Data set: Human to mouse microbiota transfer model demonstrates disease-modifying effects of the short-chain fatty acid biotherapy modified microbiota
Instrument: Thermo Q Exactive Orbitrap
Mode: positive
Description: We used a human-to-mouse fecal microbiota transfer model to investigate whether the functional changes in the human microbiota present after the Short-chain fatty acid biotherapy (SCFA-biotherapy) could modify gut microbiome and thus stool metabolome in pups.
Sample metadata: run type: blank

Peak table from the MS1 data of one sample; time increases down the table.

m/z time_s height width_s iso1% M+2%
356.226 602 9.3e4 11 - -
199.120 602 9.0e4 6 - -
171.124 602 8.7e4 18 - -
194.093 602 8.1e4 15 - -
230.103 602 8.0e4 9 - -
246.098 602 8.0e4 7 - -
224.092 603 8.9e4 20 - -
216.124 603 8.9e4 9 - -
424.025 604 8.3e4 11 - -
340.315 605 1.3e5 10 - -
244.118 605 1.0e5 21 - -
192.126 605 9.9e4 55 - -
229.155 605 8.9e4 16 - -
212.056 606 1.5e5 7 - -
212.140 606 1.1e5 8 - -
211.145 606 1.0e5 24 - -
239.118 606 8.4e4 13 - -
115.087 607 1.7e5 35 - -
111.044 607 1.3e5 199 - -
116.107 607 1.1e5 85 - -
354.181 607 9.8e4 7 - -
266.124 607 8.5e4 18 - -
418.852 607 7.7e4 13 - -
340.329 608 2.1e5 4 - -
212.068 608 2.0e5 13 - -
340.204 608 1.4e5 4 - -
326.281 608 8.6e4 19 - -
201.103 608 8.6e4 9 - -
320.172 609 1.1e5 38 - -
199.109 609 9.9e4 15 - -
203.107 609 9.8e4 54 - -
121.966 609 9.4e4 7 - -
158.097 609 9.3e4 13 - -
187.127 609 8.4e4 15 - -
226.119 609 8.4e4 13 - -
564.836 610 1.1e5 33 - -
294.219 610 1.0e5 6 - -
356.258 610 7.8e4 8 - -
278.124 610 7.7e4 42 - -
249.159 610 7.4e4 13 - -
